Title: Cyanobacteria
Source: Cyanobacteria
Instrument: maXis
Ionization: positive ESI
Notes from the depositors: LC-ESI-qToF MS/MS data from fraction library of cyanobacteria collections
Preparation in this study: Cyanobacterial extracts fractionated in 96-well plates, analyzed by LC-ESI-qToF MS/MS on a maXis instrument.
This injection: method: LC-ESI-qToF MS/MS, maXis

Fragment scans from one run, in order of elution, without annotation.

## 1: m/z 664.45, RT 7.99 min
184.89 , 89; 226.95 , 387; 243.94 , 79; 252.87 , 125; 254.00 , 72; 277.14 , 74; 358.89 , 87; 362.92 , 211; 377.22 , 74; 430.91 , 221; 465.22 , 97; 478.87 , 77; 498.89 , 182; 510.56 , 75; 530.84 , 77; 551.31 , 75; 592.87 , 130; 628.39 , 84; 661.49 , 84; 661.96 , 182; 662.48 , 87; 664.44 , 999

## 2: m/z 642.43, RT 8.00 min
216.91 , 84; 226.95 , 116; 243.18 , 101; 249.11 , 84; 254.65 , 97; 284.27 , 84; 301.17 , 95; 337.93 , 97; 371.16 , 89; 477.17 , 89; 491.31 , 86; 566.89 , 116; 574.47 , 103; 606.40 , 97; 627.41 , 91; 636.74 , 107; 639.41 , 107; 639.89 , 114; 639.94 , 105; 640.66 , 95; 642.42 , 999; 642.57 , 141

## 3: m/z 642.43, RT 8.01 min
186.84 , 98; 226.95 , 68; 254.10 , 66; 268.93 , 75; 269.95 , 71; 279.19 , 66; 290.22 , 84; 301.17 , 79; 301.21 , 66; 400.86 , 70; 441.16 , 66; 489.88 , 79; 516.52 , 71; 599.05 , 77; 606.41 , 82; 607.34 , 80; 607.40 , 89; 607.88 , 75; 608.85 , 68; 640.38 , 73; 642.34 , 163; 642.42 , 999

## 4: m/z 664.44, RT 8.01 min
158.97 , 158; 226.95 , 431; 294.94 , 62; 320.86 , 81; 322.87 , 85; 362.93 , 198; 362.96 , 116; 402.30 , 73; 430.91 , 119; 465.25 , 105; 520.83 , 67; 524.82 , 92; 534.62 , 74; 628.40 , 81; 634.88 , 90; 643.99 , 68; 661.47 , 71; 661.96 , 123; 662.46 , 90; 662.94 , 63; 664.44 , 999; 664.76 , 63

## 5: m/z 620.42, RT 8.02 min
100.11 , 85; 146.12 , 273; 158.96 , 77; 184.89 , 87; 226.95 , 166; 263.12 , 91; 285.30 , 79; 320.29 , 111; 333.20 , 99; 362.93 , 142; 404.91 , 89; 404.94 , 95; 416.99 , 89; 420.79 , 95; 428.13 , 99; 584.38 , 168; 596.47 , 109; 617.55 , 79; 617.94 , 93; 618.43 , 93; 618.62 , 83; 620.41 , 999

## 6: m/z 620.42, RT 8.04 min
146.11 , 66; 207.01 , 38; 226.95 , 71; 232.13 , 57; 283.32 , 42; 311.29 , 64; 320.15 , 39; 320.30 , 61; 329.24 , 40; 541.86 , 40; 554.74 , 40; 565.39 , 51; 583.38 , 46; 584.87 , 43; 608.33 , 40; 617.39 , 50; 617.43 , 62; 617.53 , 45; 617.91 , 71; 618.44 , 68; 620.41 , 999; 620.63 , 40

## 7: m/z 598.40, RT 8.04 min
146.94 , 63; 158.96 , 111; 226.95 , 265; 227.95 , 69; 263.13 , 60; 297.33 , 59; 301.21 , 67; 341.36 , 60; 359.28 , 64; 362.93 , 163; 430.91 , 88; 462.83 , 59; 465.22 , 95; 498.94 , 72; 558.55 , 81; 562.37 , 84; 595.93 , 64; 596.43 , 101; 596.59 , 91; 598.39 , 999; 598.59 , 76; 598.66 , 57

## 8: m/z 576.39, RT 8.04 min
226.95 , 158; 277.17 , 115; 281.25 , 105; 294.94 , 95; 347.00 , 110; 347.87 , 100; 374.89 , 103; 429.11 , 100; 430.90 , 105; 440.88 , 98; 441.31 , 120; 481.55 , 95; 495.30 , 133; 540.33 , 110; 541.34 , 108; 541.85 , 103; 542.34 , 110; 565.38 , 284; 573.40 , 236; 573.86 , 95; 576.38 , 999; 576.62 , 100

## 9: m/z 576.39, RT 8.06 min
158.96 , 33; 188.10 , 23; 226.95 , 93; 276.16 , 24; 276.64 , 20; 320.18 , 22; 320.87 , 21; 371.16 , 21; 531.41 , 20; 532.24 , 23; 540.34 , 20; 541.35 , 24; 542.38 , 31; 553.34 , 27; 565.90 , 22; 573.33 , 27; 573.39 , 23; 573.43 , 32; 574.41 , 27; 576.32 , 27; 576.38 , 999; 576.70 , 22

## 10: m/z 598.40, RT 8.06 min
67.03 , 64; 158.97 , 67; 226.95 , 194; 273.17 , 64; 276.86 , 69; 294.94 , 153; 296.97 , 64; 335.17 , 63; 336.24 , 66; 362.93 , 135; 364.99 , 66; 430.91 , 197; 431.92 , 69; 463.17 , 96; 511.33 , 66; 533.05 , 70; 556.77 , 76; 563.35 , 66; 595.73 , 76; 595.93 , 138; 596.62 , 84; 598.39 , 999

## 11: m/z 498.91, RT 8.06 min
128.84 , 63; 158.96 , 174; 162.94 , 108; 177.15 , 60; 184.90 , 97; 226.95 , 999; 227.95 , 127; 243.29 , 72; 294.94 , 63; 362.92 , 174; 362.99 , 69; 430.92 , 78; 433.13 , 83; 443.30 , 66; 456.36 , 60; 457.34 , 66; 468.30 , 77; 495.57 , 77; 496.31 , 201; 496.56 , 96; 496.82 , 111; 497.31 , 162

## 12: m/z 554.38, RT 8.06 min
96.08 , 55; 121.83 , 55; 216.92 , 55; 226.96 , 204; 227.91 , 55; 254.29 , 51; 268.96 , 55; 282.28 , 59; 300.01 , 59; 352.90 , 101; 420.79 , 55; 420.89 , 60; 543.36 , 67; 543.40 , 70; 545.42 , 62; 550.65 , 60; 551.63 , 51; 551.95 , 63; 552.16 , 51; 554.30 , 82; 554.37 , 999; 554.44 , 55

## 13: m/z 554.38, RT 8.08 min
184.90 , 29; 216.93 , 41; 226.95 , 69; 270.28 , 46; 276.93 , 25; 341.37 , 26; 443.84 , 29; 451.51 , 25; 490.32 , 28; 518.85 , 25; 519.85 , 26; 520.33 , 29; 543.88 , 66; 551.89 , 38; 552.39 , 40; 552.63 , 39; 554.02 , 25; 554.37 , 999; 554.46 , 38; 554.55 , 31; 554.59 , 32; 554.68 , 28

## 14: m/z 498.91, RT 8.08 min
140.34 , 65; 141.26 , 89; 158.96 , 355; 162.94 , 58; 184.89 , 110; 226.95 , 999; 227.96 , 104; 252.87 , 58; 256.97 , 70; 290.28 , 62; 294.94 , 94; 362.92 , 88; 430.86 , 61; 430.91 , 58; 456.84 , 59; 468.79 , 58; 495.57 , 125; 496.30 , 91; 496.57 , 73; 496.62 , 59; 496.83 , 138; 497.32 , 145

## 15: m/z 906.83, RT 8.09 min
75.84 , 70; 158.96 , 131; 216.92 , 69; 226.95 , 999; 227.95 , 107; 296.95 , 72; 362.93 , 193; 430.91 , 174; 431.91 , 67; 498.90 , 163; 499.93 , 78; 566.75 , 86; 566.88 , 69; 567.90 , 69; 634.88 , 198; 702.85 , 177; 770.85 , 107; 771.85 , 84; 831.80 , 75; 838.85 , 123; 862.60 , 76; 899.91 , 70

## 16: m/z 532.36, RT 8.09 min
97.78 , 46; 158.96 , 64; 190.39 , 48; 226.95 , 158; 362.93 , 58; 395.23 , 37; 395.72 , 46; 430.91 , 93; 430.99 , 40; 465.76 , 38; 471.81 , 43; 509.99 , 41; 521.37 , 39; 521.87 , 46; 529.02 , 39; 529.37 , 62; 529.40 , 61; 529.81 , 45; 530.53 , 109; 532.03 , 39; 532.36 , 999; 532.54 , 82

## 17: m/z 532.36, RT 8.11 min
158.97 , 73; 223.09 , 36; 226.95 , 120; 226.99 , 36; 227.96 , 36; 284.81 , 34; 291.12 , 35; 354.40 , 36; 362.92 , 54; 367.91 , 39; 375.19 , 34; 379.92 , 38; 410.23 , 35; 444.82 , 38; 459.32 , 39; 495.30 , 112; 497.32 , 41; 529.59 , 36; 529.89 , 57; 530.36 , 46; 530.52 , 126; 532.36 , 999

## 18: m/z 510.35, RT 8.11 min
188.98 , 37; 226.95 , 96; 307.92 , 38; 324.36 , 39; 385.23 , 34; 389.19 , 36; 419.22 , 38; 453.80 , 36; 454.79 , 37; 465.57 , 49; 471.81 , 41; 474.32 , 35; 499.36 , 39; 499.85 , 40; 507.58 , 65; 508.38 , 50; 508.57 , 290; 508.77 , 34; 510.34 , 999; 510.41 , 36; 510.52 , 59; 510.56 , 87

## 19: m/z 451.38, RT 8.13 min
136.00 , 52; 178.98 , 50; 179.98 , 66; 180.98 , 66; 208.04 , 59; 216.92 , 50; 226.25 , 50; 243.94 , 52; 259.03 , 60; 261.03 , 71; 318.43 , 72; 352.80 , 55; 381.29 , 109; 382.30 , 102; 383.19 , 53; 413.28 , 59; 448.38 , 59; 449.19 , 35; 451.25 , 50; 451.37 , 999

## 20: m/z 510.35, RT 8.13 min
60.58 , 51; 152.96 , 51; 226.95 , 54; 297.31 , 71; 306.90 , 48; 308.89 , 57; 355.37 , 57; 368.34 , 48; 373.21 , 55; 402.29 , 58; 404.93 , 59; 416.77 , 53; 430.92 , 67; 468.98 , 53; 499.86 , 60; 508.55 , 256; 508.57 , 337; 510.08 , 53; 510.26 , 50; 510.34 , 999; 510.56 , 156; 510.68 , 49

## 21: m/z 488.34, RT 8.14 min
149.07 , 68; 158.97 , 77; 216.00 , 71; 216.92 , 63; 219.18 , 55; 254.64 , 77; 289.19 , 59; 314.75 , 89; 321.23 , 63; 351.71 , 60; 352.79 , 55; 353.25 , 65; 354.89 , 55; 412.91 , 60; 445.00 , 63; 485.29 , 57; 486.31 , 60; 486.38 , 66; 486.50 , 106; 487.96 , 65; 488.33 , 999; 488.40 , 63

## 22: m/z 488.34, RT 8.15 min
118.05 , 62; 216.92 , 61; 232.14 , 62; 276.65 , 46; 329.09 , 68; 351.69 , 58; 352.31 , 80; 352.79 , 49; 354.93 , 58; 373.21 , 54; 374.90 , 61; 423.12 , 48; 430.92 , 74; 452.30 , 57; 469.63 , 59; 470.84 , 54; 485.37 , 59; 486.33 , 48; 486.54 , 50; 488.01 , 52; 488.33 , 999; 488.49 , 70

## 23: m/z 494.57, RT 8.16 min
158.96 , 219; 224.94 , 71; 226.25 , 64; 226.95 , 400; 242.28 , 80; 261.15 , 85; 270.32 , 173; 283.18 , 64; 294.95 , 101; 359.21 , 80; 362.93 , 110; 380.81 , 65; 381.30 , 106; 428.89 , 65; 429.32 , 69; 451.02 , 78; 453.79 , 95; 464.29 , 71; 479.53 , 67; 492.55 , 248; 494.47 , 67; 494.57 , 999

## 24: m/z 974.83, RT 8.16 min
158.96 , 146; 202.04 , 102; 226.95 , 999; 228.96 , 89; 293.99 , 92; 311.27 , 98; 320.87 , 89; 362.93 , 897; 430.92 , 486; 466.53 , 120; 468.83 , 98; 486.37 , 94; 498.90 , 118; 566.87 , 94; 634.87 , 140; 702.86 , 336; 770.85 , 314; 771.85 , 116; 838.85 , 222; 854.82 , 96; 906.83 , 192; 909.65 , 109

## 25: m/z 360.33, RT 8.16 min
135.08 , 80; 158.97 , 479; 188.92 , 86; 226.36 , 128; 226.95 , 999; 317.13 , 92; 318.92 , 78; 319.91 , 111; 358.38 , 80; 360.32 , 336

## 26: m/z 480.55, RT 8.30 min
128.95 , 57; 158.96 , 79; 224.21 , 64; 226.95 , 100; 227.96 , 57; 256.26 , 52; 264.93 , 59; 270.34 , 86; 301.22 , 61; 308.18 , 67; 343.13 , 52; 371.81 , 56; 416.94 , 56; 439.28 , 98; 441.29 , 119; 442.29 , 38; 445.78 , 68; 478.53 , 44; 478.54 , 60; 480.32 , 68; 480.55 , 999; 480.68 , 49

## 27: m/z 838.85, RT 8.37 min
158.96 , 78; 174.72 , 64; 226.95 , 999; 227.95 , 121; 292.96 , 55; 294.94 , 121; 362.93 , 221; 430.92 , 386; 489.85 , 55; 498.90 , 187; 561.03 , 47; 566.89 , 409; 566.95 , 66; 567.89 , 93; 570.93 , 50; 599.37 , 51; 634.88 , 129; 635.88 , 59; 702.86 , 395; 703.86 , 72; 770.85 , 55; 808.53 , 76

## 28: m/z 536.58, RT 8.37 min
226.95 , 63; 228.25 , 118; 230.92 , 82; 253.28 , 73; 284.30 , 161; 284.33 , 86; 331.85 , 110; 362.91 , 75; 430.92 , 88; 434.87 , 73; 451.54 , 92; 453.79 , 75; 498.90 , 84; 533.34 , 120; 534.34 , 82; 534.55 , 53; 534.84 , 71; 536.58 , 999; 536.82 , 84

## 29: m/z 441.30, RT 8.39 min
158.96 , 78; 231.05 , 82; 259.20 , 74; 333.29 , 76; 355.87 , 70; 367.01 , 70; 438.78 , 76; 439.50 , 66; 439.76 , 82; 441.30 , 999; 441.69 , 49

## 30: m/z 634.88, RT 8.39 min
97.73 , 90; 127.04 , 54; 134.25 , 63; 158.96 , 333; 226.95 , 999; 230.93 , 65; 294.94 , 86; 362.93 , 355; 363.18 , 54; 364.93 , 60; 366.32 , 56; 398.55 , 60; 430.91 , 483; 432.96 , 56; 493.55 , 57; 498.91 , 76; 499.91 , 113; 566.88 , 70; 592.31 , 66; 631.48 , 96; 632.54 , 56; 634.89 , 96

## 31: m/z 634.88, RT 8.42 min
86.55 , 92; 158.96 , 739; 164.92 , 76; 214.08 , 67; 226.95 , 999; 227.96 , 69; 228.96 , 76; 231.10 , 69; 294.87 , 79; 294.94 , 102; 320.89 , 66; 362.92 , 623; 363.93 , 108; 430.91 , 514; 431.92 , 163; 498.90 , 158; 533.37 , 72; 537.57 , 67; 566.89 , 107; 599.90 , 80; 634.91 , 69; 635.07 , 76

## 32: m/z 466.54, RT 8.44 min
127.15 , 22; 130.10 , 17; 133.09 , 25; 158.97 , 24; 214.27 , 22; 226.95 , 68; 227.96 , 18; 239.94 , 19; 242.30 , 17; 242.66 , 25; 243.29 , 21; 270.24 , 21; 270.31 , 18; 317.91 , 18; 362.92 , 23; 365.34 , 19; 432.76 , 18; 456.84 , 17; 464.50 , 17; 466.32 , 110; 466.53 , 999; 466.82 , 73

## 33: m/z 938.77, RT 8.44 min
158.97 , 83; 159.98 , 96; 226.95 , 999; 227.95 , 98; 294.94 , 98; 362.92 , 284; 362.97 , 92; 390.34 , 83; 430.92 , 217; 431.91 , 83; 442.31 , 79; 473.84 , 83; 498.90 , 154; 518.56 , 79; 523.62 , 98; 524.82 , 131; 536.84 , 104; 634.87 , 115; 702.87 , 167; 826.69 , 104; 910.63 , 79; 934.56 , 85

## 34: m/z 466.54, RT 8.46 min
122.95 , 22; 158.96 , 35; 181.08 , 20; 214.26 , 21; 226.95 , 77; 242.28 , 23; 243.30 , 27; 252.88 , 18; 302.82 , 20; 326.21 , 19; 362.92 , 14; 418.88 , 20; 423.23 , 19; 430.91 , 18; 431.93 , 19; 434.89 , 19; 461.98 , 22; 465.00 , 18; 466.32 , 113; 466.53 , 999; 466.67 , 25; 466.83 , 55

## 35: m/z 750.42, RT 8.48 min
226.95 , 73; 362.92 , 29; 430.91 , 24; 653.32 , 36; 693.34 , 78; 694.35 , 22; 695.35 , 39; 709.38 , 999; 710.38 , 576; 711.38 , 514; 712.38 , 189; 712.45 , 33; 713.39 , 37; 746.84 , 23; 747.84 , 27; 750.41 , 33

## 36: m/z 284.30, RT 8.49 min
93.05 , 46; 188.10 , 47; 217.89 , 38; 225.26 , 43; 240.24 , 45; 266.28 , 50; 282.25 , 44; 284.29 , 999; 284.40 , 66

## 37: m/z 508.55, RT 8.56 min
146.13 , 55; 158.96 , 49; 162.94 , 58; 256.27 , 185; 283.19 , 52; 284.29 , 90; 285.29 , 58; 297.29 , 46; 301.17 , 46; 307.64 , 49; 307.89 , 49; 322.96 , 56; 340.43 , 54; 354.37 , 54; 360.15 , 52; 378.92 , 56; 439.15 , 90; 439.19 , 49; 441.30 , 134; 453.63 , 66; 474.33 , 52; 508.55 , 999

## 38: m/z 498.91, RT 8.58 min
135.05 , 34; 141.55 , 34; 158.96 , 119; 184.88 , 41; 226.95 , 999; 227.95 , 47; 228.96 , 33; 294.95 , 88; 307.43 , 33; 320.86 , 51; 362.93 , 190; 388.85 , 49; 410.84 , 38; 430.92 , 102; 434.90 , 42; 494.56 , 39; 495.57 , 83; 496.30 , 50; 496.33 , 49; 497.32 , 90; 498.82 , 69; 499.28 , 60

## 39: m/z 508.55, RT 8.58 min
102.09 , 53; 146.12 , 57; 184.88 , 88; 191.91 , 55; 226.96 , 48; 240.28 , 51; 256.26 , 110; 270.31 , 53; 275.94 , 66; 284.29 , 66; 285.30 , 46; 312.32 , 48; 313.31 , 49; 340.35 , 54; 417.20 , 71; 436.89 , 46; 437.22 , 53; 456.54 , 64; 462.07 , 49; 475.30 , 70; 508.48 , 57; 508.55 , 999

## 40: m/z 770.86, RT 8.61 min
158.96 , 385; 174.98 , 90; 226.95 , 999; 244.96 , 84; 264.13 , 78; 264.39 , 73; 265.97 , 90; 294.93 , 139; 348.29 , 73; 362.92 , 284; 417.01 , 103; 430.91 , 426; 431.91 , 97; 441.29 , 71; 461.45 , 77; 465.23 , 80; 498.90 , 216; 566.89 , 423; 634.88 , 211; 709.38 , 71; 767.49 , 82; 770.83 , 85

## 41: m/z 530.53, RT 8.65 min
146.98 , 50; 158.97 , 98; 174.03 , 45; 184.89 , 48; 224.58 , 53; 226.95 , 391; 227.08 , 54; 227.95 , 102; 286.30 , 47; 349.87 , 69; 422.18 , 45; 430.91 , 114; 430.95 , 53; 469.81 , 53; 472.38 , 60; 496.82 , 50; 497.34 , 60; 527.43 , 62; 527.83 , 69; 530.32 , 46; 530.38 , 47; 530.53 , 999

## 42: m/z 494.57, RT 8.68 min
158.96 , 63; 172.87 , 80; 226.95 , 218; 227.00 , 51; 228.95 , 48; 229.37 , 46; 270.32 , 59; 299.53 , 51; 348.47 , 48; 357.15 , 52; 362.92 , 149; 415.27 , 71; 425.13 , 66; 427.22 , 54; 461.83 , 47; 464.51 , 47; 491.79 , 47; 492.55 , 147; 494.24 , 72; 494.32 , 70; 494.56 , 999; 494.65 , 58

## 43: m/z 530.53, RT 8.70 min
158.97 , 61; 175.08 , 70; 226.95 , 392; 228.96 , 40; 294.94 , 50; 362.92 , 81; 395.88 , 54; 397.22 , 50; 496.32 , 50; 512.40 , 60; 515.61 , 54; 522.63 , 53; 527.42 , 56; 528.56 , 51; 530.53 , 999; 530.59 , 116; 530.63 , 44

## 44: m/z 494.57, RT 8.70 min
158.97 , 140; 226.95 , 413; 255.28 , 50; 260.90 , 50; 270.32 , 40; 271.31 , 65; 294.94 , 95; 316.79 , 50; 359.90 , 74; 362.92 , 228; 370.14 , 69; 382.30 , 42; 430.91 , 61; 432.93 , 61; 456.14 , 50; 492.49 , 52; 492.54 , 313; 494.47 , 50; 494.56 , 999; 494.62 , 105; 494.78 , 64

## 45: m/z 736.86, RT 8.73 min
158.96 , 92; 166.27 , 110; 205.08 , 110; 226.95 , 999; 294.94 , 232; 318.87 , 113; 331.72 , 119; 362.93 , 237; 377.42 , 110; 381.30 , 108; 399.31 , 108; 420.96 , 94; 430.91 , 338; 431.94 , 101; 444.31 , 110; 498.90 , 227; 566.88 , 142; 692.78 , 101; 702.86 , 131; 733.54 , 168; 734.55 , 117; 736.49 , 175

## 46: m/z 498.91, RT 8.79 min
80.43 , 39; 90.98 , 36; 158.96 , 191; 184.89 , 30; 203.91 , 31; 209.14 , 32; 225.91 , 29; 226.95 , 999; 257.26 , 29; 309.15 , 43; 320.86 , 75; 339.93 , 30; 362.93 , 126; 399.24 , 31; 430.91 , 49; 442.30 , 31; 453.38 , 30; 456.31 , 33; 480.50 , 29; 495.57 , 62; 496.57 , 34; 497.31 , 32

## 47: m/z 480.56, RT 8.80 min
187.99 , 56; 228.27 , 55; 230.38 , 52; 270.31 , 66; 385.18 , 79; 439.14 , 69; 442.31 , 86; 469.22 , 89; 475.30 , 53; 478.50 , 58; 480.55 , 999

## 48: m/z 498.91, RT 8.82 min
101.41 , 49; 158.85 , 36; 158.96 , 135; 184.89 , 55; 203.05 , 35; 214.27 , 51; 226.95 , 999; 227.00 , 36; 227.95 , 35; 264.97 , 31; 362.93 , 124; 363.92 , 32; 364.94 , 47; 388.85 , 41; 430.91 , 45; 434.89 , 41; 453.00 , 32; 493.34 , 36; 495.56 , 60; 496.56 , 108; 497.32 , 85; 498.84 , 36

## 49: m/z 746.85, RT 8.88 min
226.95 , 23; 653.32 , 21; 693.35 , 32; 709.38 , 999; 710.38 , 271; 711.38 , 125; 746.85 , 30

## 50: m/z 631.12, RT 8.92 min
87.80 , 90; 90.98 , 106; 122.10 , 117; 158.96 , 696; 193.10 , 85; 216.92 , 110; 226.95 , 999; 292.96 , 92; 294.94 , 140; 326.88 , 110; 340.37 , 101; 362.92 , 863; 363.92 , 140; 369.19 , 106; 420.89 , 103; 430.91 , 744; 498.90 , 170; 563.58 , 87; 566.90 , 117; 599.37 , 96; 628.41 , 126; 631.11 , 184

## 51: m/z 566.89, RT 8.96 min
158.96 , 314; 226.95 , 999; 227.95 , 80; 258.42 , 58; 294.94 , 398; 295.94 , 110; 362.93 , 787; 363.93 , 111; 364.92 , 57; 430.91 , 581; 431.92 , 61; 432.92 , 81; 434.94 , 57; 498.96 , 62; 530.59 , 57; 546.28 , 58; 547.35 , 58; 562.30 , 54; 563.39 , 99; 564.60 , 71; 566.62 , 88; 566.90 , 56

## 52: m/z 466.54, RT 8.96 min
133.09 , 54; 158.96 , 72; 214.25 , 57; 226.95 , 103; 242.28 , 83; 294.93 , 58; 395.16 , 69; 418.97 , 55; 427.26 , 54; 464.19 , 61; 466.24 , 95; 466.53 , 999; 466.82 , 69

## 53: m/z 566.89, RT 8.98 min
135.06 , 42; 158.96 , 273; 226.95 , 960; 227.95 , 99; 228.95 , 91; 230.93 , 44; 244.17 , 44; 293.98 , 41; 294.94 , 249; 362.93 , 999; 363.93 , 155; 382.02 , 57; 428.93 , 48; 430.91 , 777; 431.91 , 92; 432.90 , 50; 498.90 , 79; 499.92 , 64; 564.61 , 52; 565.36 , 43; 566.61 , 62; 566.90 , 47

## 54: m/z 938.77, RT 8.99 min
158.96 , 119; 174.95 , 112; 200.95 , 101; 226.95 , 999; 237.05 , 99; 294.94 , 123; 362.93 , 139; 364.92 , 101; 399.21 , 107; 430.91 , 264; 444.86 , 96; 488.79 , 96; 498.89 , 168; 522.60 , 99; 566.89 , 101; 635.88 , 123; 702.87 , 164; 715.85 , 110; 770.84 , 99; 813.29 , 94; 834.33 , 116; 935.30 , 125

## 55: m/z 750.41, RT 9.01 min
158.96 , 41; 226.95 , 84; 329.23 , 21; 362.93 , 36; 388.23 , 24; 446.90 , 24; 498.91 , 28; 532.90 , 21; 693.36 , 52; 695.36 , 43; 709.38 , 999; 710.30 , 24; 710.38 , 384; 710.75 , 21; 711.38 , 475; 712.39 , 146; 713.38 , 22; 714.42 , 26; 746.85 , 34; 747.85 , 27; 748.85 , 21; 750.41 , 47

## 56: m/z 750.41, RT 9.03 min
226.81 , 26; 226.95 , 84; 228.95 , 26; 420.86 , 56; 430.90 , 51; 447.90 , 44; 533.01 , 28; 584.38 , 26; 653.31 , 28; 693.35 , 60; 694.36 , 45; 695.35 , 86; 709.38 , 999; 709.47 , 34; 710.38 , 540; 711.38 , 546; 712.38 , 274; 713.39 , 46; 714.37 , 32; 746.84 , 38; 747.85 , 69; 750.41 , 68

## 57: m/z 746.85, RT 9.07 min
82.56 , 43; 226.95 , 192; 242.28 , 48; 243.94 , 42; 251.08 , 42; 294.94 , 50; 387.15 , 42; 392.21 , 44; 430.91 , 61; 447.92 , 49; 472.82 , 58; 479.04 , 44; 653.32 , 47; 679.05 , 50; 683.05 , 49; 693.34 , 52; 709.38 , 999; 710.38 , 286; 711.37 , 120; 716.90 , 53; 744.81 , 45; 746.84 , 141

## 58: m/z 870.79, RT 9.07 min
89.37 , 88; 226.95 , 999; 227.95 , 253; 230.94 , 88; 362.92 , 146; 366.99 , 84; 390.86 , 96; 430.91 , 293; 431.91 , 90; 432.91 , 92; 488.81 , 144; 498.90 , 153; 502.51 , 84; 566.88 , 142; 634.88 , 117; 636.88 , 153; 660.85 , 82; 692.78 , 84; 702.86 , 163; 702.91 , 182; 838.85 , 84; 867.54 , 117

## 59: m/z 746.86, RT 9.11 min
200.95 , 43; 226.95 , 93; 228.95 , 63; 331.18 , 46; 339.03 , 50; 363.93 , 46; 373.03 , 47; 387.90 , 52; 524.84 , 50; 566.88 , 119; 653.29 , 46; 653.32 , 65; 676.60 , 44; 693.34 , 118; 697.42 , 54; 708.12 , 46; 709.38 , 999; 709.61 , 55; 710.38 , 423; 711.38 , 308; 744.82 , 56; 746.85 , 191

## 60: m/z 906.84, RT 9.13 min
61.76 , 81; 158.96 , 148; 216.92 , 75; 226.95 , 999; 235.13 , 79; 244.97 , 76; 294.94 , 100; 362.93 , 323; 363.93 , 115; 366.91 , 69; 388.85 , 70; 420.90 , 87; 430.92 , 238; 498.90 , 139; 566.90 , 181; 634.88 , 277; 635.88 , 67; 702.87 , 359; 704.85 , 70; 770.85 , 305; 771.84 , 76; 904.55 , 67
